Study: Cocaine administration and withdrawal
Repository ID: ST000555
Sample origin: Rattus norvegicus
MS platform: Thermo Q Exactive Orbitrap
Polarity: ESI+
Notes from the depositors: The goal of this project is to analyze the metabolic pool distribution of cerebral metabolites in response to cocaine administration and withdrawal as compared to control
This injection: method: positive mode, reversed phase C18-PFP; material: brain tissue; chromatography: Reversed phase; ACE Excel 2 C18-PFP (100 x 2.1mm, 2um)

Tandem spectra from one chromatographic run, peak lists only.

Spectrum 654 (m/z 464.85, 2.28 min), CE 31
161.11 / 4.31
189.13 / 9.91
286.16 / 3.09
317.21 / 3.58
395.47 / 6.32
400.46 / 5.05
409.32 / 5.95
438.12 / 5.99
444.20 / 100.00
446.39 / 6.48
452.81 / 28.17
457.12 / 3.36

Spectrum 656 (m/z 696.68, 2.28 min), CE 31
317.35 / 15.76
428.38 / 10.29
446.32 / 16.22
535.81 / 12.08
536.64 / 11.89
545.12 / 97.27
572.26 / 13.44
575.43 / 13.62
602.55 / 36.01
622.12 / 38.50
631.01 / 55.62
631.88 / 9.24
639.89 / 29.91
640.71 / 18.62
646.20 / 10.42
665.61 / 13.85
669.83 / 9.63
674.43 / 28.39
675.13 / 10.17
678.62 / 34.84
679.53 / 8.41
687.67 / 100.00

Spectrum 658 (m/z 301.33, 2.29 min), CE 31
101.23 / 8.39
145.14 / 45.75
146.14 / 4.36
159.12 / 17.85
160.15 / 22.06
161.23 / 3.33
201.20 / 57.13
202.24 / 9.74
203.23 / 14.40
216.22 / 4.18
218.29 / 3.51
220.22 / 27.22
221.29 / 3.77
227.17 / 3.63
229.23 / 8.82
230.30 / 12.38
241.24 / 4.02
242.28 / 5.81
244.24 / 100.00
245.34 / 19.87
258.23 / 3.51
284.25 / 3.08

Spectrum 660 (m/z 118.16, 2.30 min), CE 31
72.14 / 100.00

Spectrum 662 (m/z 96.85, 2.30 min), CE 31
55.12 / 48.34
68.48 / 21.47
69.18 / 83.01
79.14 / 100.00
82.00 / 7.58

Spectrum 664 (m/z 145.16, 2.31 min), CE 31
85.11 / 100.00
86.17 / 6.93
99.17 / 3.47
103.07 / 4.64
127.06 / 46.95

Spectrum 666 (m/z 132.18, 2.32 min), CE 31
86.15 / 100.00

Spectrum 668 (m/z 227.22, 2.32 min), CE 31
100.14 / 6.15
209.18 / 100.00
210.21 / 3.19

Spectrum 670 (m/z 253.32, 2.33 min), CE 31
225.25 / 100.00
226.22 / 11.16

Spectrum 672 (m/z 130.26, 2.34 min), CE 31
57.14 / 16.16
74.20 / 100.00
75.19 / 4.50
84.21 / 5.82
112.12 / 5.43
130.22 / 49.32

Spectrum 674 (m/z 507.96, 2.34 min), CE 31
225.11 / 18.64
288.17 / 5.68
317.15 / 6.57
406.24 / 3.13
415.18 / 15.23
416.00 / 3.45
446.29 / 12.00
447.40 / 3.47
450.90 / 16.06
455.82 / 5.52
464.79 / 52.15
465.83 / 7.93
466.64 / 5.76
484.30 / 35.55
484.95 / 26.98
489.81 / 19.86
490.64 / 3.16
495.22 / 3.78
495.88 / 100.00

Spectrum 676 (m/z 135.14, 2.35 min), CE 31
89.14 / 100.00
107.09 / 3.68

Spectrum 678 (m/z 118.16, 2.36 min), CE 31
72.14 / 100.00

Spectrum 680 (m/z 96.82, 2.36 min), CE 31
54.99 / 25.78
67.19 / 10.75
68.15 / 20.02
69.13 / 100.00
79.20 / 70.36
80.40 / 3.20
97.15 / 4.64

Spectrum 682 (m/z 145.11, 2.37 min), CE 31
85.11 / 100.00
86.11 / 6.84
99.08 / 3.18
103.17 / 4.53
127.04 / 47.51

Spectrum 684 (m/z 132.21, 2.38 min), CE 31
86.14 / 100.00

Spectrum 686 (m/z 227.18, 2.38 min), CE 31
100.15 / 5.53
209.15 / 100.00

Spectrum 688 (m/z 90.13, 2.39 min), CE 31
61.52 / 26.51
62.22 / 16.16
72.09 / 100.00
73.20 / 8.45

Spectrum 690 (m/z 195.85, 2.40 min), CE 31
154.12 / 6.66
163.94 / 100.00
177.10 / 5.61
178.07 / 7.01
179.15 / 3.24

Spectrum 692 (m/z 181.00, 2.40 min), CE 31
132.35 / 5.12
133.17 / 61.96
134.11 / 100.00
135.18 / 21.78
138.16 / 15.72
149.02 / 37.99
152.10 / 10.08
153.14 / 5.05
162.15 / 14.17
163.08 / 26.37
164.18 / 6.70

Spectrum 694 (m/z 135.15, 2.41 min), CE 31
89.13 / 100.00

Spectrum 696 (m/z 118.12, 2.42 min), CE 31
72.09 / 100.00

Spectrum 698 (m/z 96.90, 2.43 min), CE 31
55.24 / 34.59
67.06 / 23.57
69.05 / 86.28
70.47 / 10.71
79.18 / 100.00
97.21 / 4.13

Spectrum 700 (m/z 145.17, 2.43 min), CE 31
85.10 / 100.00
86.11 / 6.62
103.15 / 4.96
127.11 / 46.75

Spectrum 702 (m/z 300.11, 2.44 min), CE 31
283.15 / 100.00

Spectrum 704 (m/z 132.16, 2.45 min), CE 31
86.14 / 100.00

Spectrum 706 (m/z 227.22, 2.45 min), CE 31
100.16 / 4.71
209.22 / 100.00

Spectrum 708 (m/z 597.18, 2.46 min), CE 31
341.27 / 6.88
403.88 / 14.54
438.50 / 4.94
452.24 / 14.56
452.90 / 9.11
460.50 / 73.68
461.34 / 26.56
488.01 / 50.20
488.92 / 6.27
492.91 / 9.72
493.72 / 6.00
501.95 / 100.00
503.01 / 9.18
521.36 / 15.77
525.94 / 27.32
527.14 / 32.64
528.01 / 11.48
543.42 / 11.57
574.22 / 4.50
575.31 / 5.51
582.99 / 6.64
583.74 / 12.78

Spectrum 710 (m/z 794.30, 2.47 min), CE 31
537.26 / 16.13
575.31 / 8.25
594.34 / 17.36
595.37 / 9.41
661.36 / 8.63
681.41 / 43.29
682.36 / 9.36
690.17 / 100.00
691.20 / 16.52
710.88 / 14.66
717.14 / 89.06
717.95 / 23.01
722.59 / 14.56
723.31 / 35.62
732.68 / 13.45
757.47 / 8.76
767.92 / 8.94
773.12 / 14.15
779.13 / 35.33
782.28 / 63.43
783.53 / 18.53
785.54 / 9.84

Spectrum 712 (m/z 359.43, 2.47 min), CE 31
141.18 / 6.77
145.11 / 8.21
159.16 / 4.24
160.35 / 3.64
161.15 / 11.58
201.15 / 8.60
244.22 / 13.62
245.31 / 4.86
286.32 / 3.96
288.29 / 7.56
301.31 / 100.00
302.28 / 21.36
303.30 / 22.33
304.37 / 4.84
341.35 / 4.52

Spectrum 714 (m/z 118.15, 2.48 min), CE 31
72.10 / 100.00

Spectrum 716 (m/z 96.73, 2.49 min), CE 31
55.14 / 37.08
67.19 / 17.52
68.93 / 100.00
79.15 / 64.89
81.34 / 6.91
86.95 / 5.42
96.49 / 6.79

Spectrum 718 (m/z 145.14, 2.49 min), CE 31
85.13 / 100.00
86.11 / 6.68
99.15 / 3.18
103.14 / 5.06
127.04 / 50.34

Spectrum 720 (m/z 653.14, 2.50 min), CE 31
317.26 / 10.66
428.18 / 4.24
446.42 / 6.39
471.24 / 3.56
477.65 / 5.07
523.37 / 3.36
543.04 / 23.35
552.03 / 100.00
552.95 / 11.95
557.34 / 5.90
575.42 / 5.06
578.57 / 12.54
579.54 / 3.05
587.50 / 20.69
588.51 / 3.71
596.59 / 18.84
604.63 / 5.71
609.54 / 3.29
634.98 / 17.41
635.75 / 8.34
643.88 / 49.32
644.61 / 23.65

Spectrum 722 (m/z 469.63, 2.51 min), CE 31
161.17 / 3.88
189.13 / 11.93
286.10 / 3.61
317.32 / 3.06
402.45 / 8.70
407.10 / 3.80
416.44 / 5.92
442.63 / 3.32
443.24 / 4.54
446.29 / 4.86
448.91 / 100.00
457.49 / 33.50

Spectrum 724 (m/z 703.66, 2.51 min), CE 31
317.24 / 18.77
446.38 / 18.65
543.09 / 18.79
552.06 / 86.28
557.25 / 13.68
575.37 / 14.29
609.40 / 20.95
610.04 / 16.05
629.03 / 38.60
638.06 / 68.90
639.05 / 10.89
646.95 / 37.94
647.73 / 15.94
653.08 / 10.10
672.41 / 12.19
673.03 / 11.16
677.02 / 9.41
681.42 / 21.11
685.39 / 31.30
686.18 / 30.69
688.42 / 12.44
694.70 / 100.00

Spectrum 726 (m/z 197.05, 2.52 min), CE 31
151.23 / 8.47
169.18 / 5.27
178.26 / 10.14
179.07 / 100.00

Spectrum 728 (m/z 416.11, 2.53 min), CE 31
343.11 / 4.89
399.04 / 100.00

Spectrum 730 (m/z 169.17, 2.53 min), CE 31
151.05 / 100.00
152.10 / 17.60

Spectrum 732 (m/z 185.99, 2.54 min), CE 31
110.10 / 100.00
111.08 / 8.31
156.90 / 3.04
167.07 / 29.42
168.15 / 4.00

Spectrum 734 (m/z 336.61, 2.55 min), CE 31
132.19 / 6.14
194.14 / 7.43
250.33 / 7.97
251.26 / 6.90
278.22 / 31.62
290.22 / 14.56
291.21 / 35.01
292.19 / 9.64
293.18 / 13.35
294.23 / 16.22
295.24 / 100.00
303.26 / 12.57
304.27 / 12.07
305.39 / 7.43
307.45 / 7.09
308.23 / 13.87
309.25 / 18.24
317.29 / 11.11
318.24 / 17.36
319.24 / 34.96
320.27 / 6.03
327.72 / 6.79

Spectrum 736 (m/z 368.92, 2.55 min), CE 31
110.23 / 5.54
185.14 / 100.00
239.18 / 4.15
269.20 / 5.19
298.62 / 5.75
309.22 / 7.96
310.29 / 4.61
322.31 / 6.74
325.15 / 9.25
326.49 / 11.19
327.22 / 11.25
337.25 / 4.79
338.21 / 18.66
339.20 / 27.00
341.15 / 5.19
342.28 / 7.90
350.22 / 8.07
351.15 / 15.50
352.29 / 11.43
354.22 / 6.25
360.32 / 15.55
361.32 / 6.83

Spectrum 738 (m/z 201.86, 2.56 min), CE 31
114.21 / 5.29
126.27 / 4.85
129.18 / 9.84
141.16 / 6.23
142.07 / 19.43
143.19 / 100.00
144.18 / 14.92
145.19 / 7.59
154.30 / 4.47
155.05 / 14.16
156.11 / 26.66
157.10 / 6.25
158.11 / 4.53
159.27 / 36.25
160.16 / 9.05
166.05 / 5.38
171.02 / 6.27
173.02 / 16.80
174.26 / 14.03
183.08 / 36.13
184.09 / 33.96
185.10 / 35.62

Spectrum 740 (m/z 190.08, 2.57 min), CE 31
144.08 / 6.82
172.00 / 100.00
173.01 / 8.99
190.05 / 22.02

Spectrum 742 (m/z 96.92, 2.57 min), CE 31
55.36 / 20.46
67.18 / 12.29
68.01 / 10.22
69.09 / 100.00
79.04 / 97.02
97.09 / 30.96

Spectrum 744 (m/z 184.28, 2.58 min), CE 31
109.15 / 12.04
110.11 / 100.00
166.08 / 4.08
167.06 / 26.61

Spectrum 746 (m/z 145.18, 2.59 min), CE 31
85.13 / 100.00
86.10 / 6.20
103.15 / 4.57
127.04 / 49.41

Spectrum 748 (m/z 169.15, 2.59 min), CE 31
150.11 / 23.36
151.10 / 100.00

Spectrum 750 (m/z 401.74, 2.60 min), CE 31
304.24 / 32.37
313.37 / 25.00
316.31 / 51.56
318.27 / 28.44
326.80 / 26.71
327.73 / 29.13
328.48 / 25.90
341.21 / 33.91
342.30 / 45.65
345.28 / 28.20
356.24 / 31.23
358.31 / 26.76
360.32 / 41.04
365.36 / 27.05
373.03 / 48.24
373.93 / 43.16
382.01 / 40.99
383.24 / 39.36
384.20 / 100.00
385.08 / 81.98
391.58 / 30.64
392.90 / 40.84

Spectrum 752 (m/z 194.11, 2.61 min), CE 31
152.17 / 100.00

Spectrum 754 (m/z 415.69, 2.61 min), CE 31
222.22 / 6.43
288.33 / 4.59
327.03 / 10.33
329.23 / 5.91
330.30 / 7.56
331.32 / 5.60
338.22 / 8.03
354.53 / 10.30
355.40 / 17.53
356.07 / 100.00
357.24 / 6.88
370.21 / 5.97
384.05 / 5.25
385.05 / 4.51
386.17 / 7.79
387.08 / 6.56
396.24 / 7.97
397.18 / 35.62
398.12 / 49.05
399.06 / 63.28
405.50 / 10.82
406.55 / 7.14

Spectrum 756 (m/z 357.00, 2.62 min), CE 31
340.13 / 100.00

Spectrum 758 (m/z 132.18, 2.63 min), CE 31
86.14 / 100.00

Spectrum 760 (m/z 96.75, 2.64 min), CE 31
55.23 / 46.19
68.52 / 18.43
69.14 / 48.80
79.21 / 100.00
97.14 / 9.89

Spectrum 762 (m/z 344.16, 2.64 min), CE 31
327.17 / 100.00

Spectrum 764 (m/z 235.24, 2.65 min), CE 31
86.13 / 100.00
87.12 / 5.18

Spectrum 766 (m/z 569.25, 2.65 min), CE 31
185.13 / 5.79
223.11 / 100.00
224.22 / 10.52
447.34 / 6.22
496.13 / 3.40
501.97 / 4.17
510.87 / 21.70
516.91 / 10.16
535.97 / 8.35
557.02 / 13.22

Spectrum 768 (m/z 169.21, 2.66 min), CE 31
150.18 / 34.47
151.10 / 100.00
152.12 / 7.48

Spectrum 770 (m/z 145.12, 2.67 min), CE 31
85.12 / 100.00
86.13 / 6.06
103.15 / 5.19
127.07 / 45.97

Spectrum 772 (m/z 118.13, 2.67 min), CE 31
72.15 / 100.00
